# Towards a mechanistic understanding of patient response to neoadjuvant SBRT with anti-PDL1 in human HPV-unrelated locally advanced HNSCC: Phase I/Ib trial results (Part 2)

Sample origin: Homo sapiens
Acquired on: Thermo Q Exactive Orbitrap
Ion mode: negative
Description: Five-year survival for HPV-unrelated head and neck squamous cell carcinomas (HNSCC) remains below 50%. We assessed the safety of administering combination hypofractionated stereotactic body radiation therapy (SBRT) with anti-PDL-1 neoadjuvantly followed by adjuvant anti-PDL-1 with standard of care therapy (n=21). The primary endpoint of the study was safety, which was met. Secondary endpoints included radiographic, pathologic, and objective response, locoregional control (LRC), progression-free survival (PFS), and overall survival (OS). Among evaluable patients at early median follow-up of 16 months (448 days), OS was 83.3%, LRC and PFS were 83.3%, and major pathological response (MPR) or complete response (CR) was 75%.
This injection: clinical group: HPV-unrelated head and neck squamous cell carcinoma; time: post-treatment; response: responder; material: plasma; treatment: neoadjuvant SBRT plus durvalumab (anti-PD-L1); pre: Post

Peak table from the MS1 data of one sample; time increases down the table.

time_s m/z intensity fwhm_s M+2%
48 266.879 1.7e4 4 -
48 330.917 1.6e4 4 -
48 216.970 1.4e4 3 -
48 118.050 1.1e4 6 -
48 382.873 2.9e4 3 -
48 468.855 1.9e4 2 -
48 316.882 1.6e4 3 -
48 120.948 1.3e4 4 -
49 296.919 1.8e5 3 -
49 232.965 1.8e5 5 -
49 230.947 1.2e5 4 -
49 272.958 1.2e5 4 -
49 270.960 1.2e5 5 -
49 248.913 1.0e5 5 -
49 340.947 9.4e4 5 -
49 362.891 8.0e4 3 -
49 246.898 7.7e4 4 -
49 142.948 6.6e4 6 -
49 210.918 6.1e4 5 -
49 118.950 5.7e4 5 -
49 206.928 5.6e4 5 -
49 314.885 5.5e4 4 -
49 272.901 4.9e4 4 -
49 144.974 4.8e4 4 -
49 338.930 4.3e4 3 -
49 352.862 4.1e4 4 -
49 230.986 3.8e4 4 -
49 314.927 3.7e4 13 -
49 250.910 3.6e4 4 -
49 402.884 3.6e4 3 -
49 129.018 3.5e4 7 -
49 430.878 3.5e4 3 -
49 76.957 3.1e4 8 -
49 446.911 2.8e4 4 -
49 380.940 2.8e4 4 -
49 200.889 2.8e4 5 -
49 290.924 2.7e4 4 -
49 354.878 2.6e4 3 -
49 176.974 2.6e4 4 -
49 144.945 2.4e4 5 -
49 314.969 2.4e4 5 -
49 262.929 2.2e4 4 -
49 332.935 2.2e4 4 -
49 506.832 2.0e4 2 -
49 318.898 2.0e4 5 -
49 470.871 1.8e4 3 -
49 552.875 1.8e4 4 -
49 420.850 1.8e4 2 -
49 202.952 1.8e4 4 -
49 398.906 1.7e4 4 -
49 153.980 1.6e4 5 -
49 612.796 1.6e4 2 -
49 304.856 1.6e4 3 -
49 268.942 1.6e4 4 -
49 244.898 1.5e4 5 -
49 330.859 1.4e4 2 -
49 378.864 1.4e4 3 -
49 380.881 1.4e4 2 -
49 264.908 1.4e4 3 -
49 151.000 1.2e4 4 -
49 292.903 1.2e4 3 -
49 356.874 1.2e4 3 -
49 286.974 1.2e4 3 -
49 288.932 1.1e4 2 -
49 206.897 1.0e4 9 -
49 180.925 2.0e5 4 -
49 188.939 1.9e5 4 -
49 162.892 1.7e5 58 -
49 234.983 1.4e5 6 -
49 204.970 1.3e5 4 -
49 274.977 1.2e5 5 -
49 166.993 1.2e5 6 -
49 294.903 1.1e5 3 -
49 334.896 1.1e5 3 -
49 156.894 9.7e4 57 -
49 268.924 8.8e4 4 -
49 74.960 8.6e4 7 -
49 150.961 8.2e4 4 -
49 286.891 7.9e4 4 -
49 220.918 7.2e4 4 -
49 161.893 6.3e4 55 -
49 164.894 6.2e4 55 -
49 182.922 5.9e4 4 -
49 400.868 5.6e4 4 -
49 71.012 4.8e4 11 -
49 270.943 4.5e4 4 -
49 244.906 4.3e4 4 -
49 198.892 4.1e4 4 -
49 222.936 3.7e4 5 -
49 294.940 3.3e4 6 -
49 310.935 3.3e4 3 -
49 204.913 3.1e4 4 -
49 222.915 3.0e4 4 -
49 238.884 3.0e4 4 -
49 246.981 3.0e4 5 -
49 154.927 3.0e4 8 -
49 226.931 2.7e4 4 -
49 288.888 2.7e4 3 -
49 310.877 2.7e4 4 -
49 118.968 2.5e4 3 -
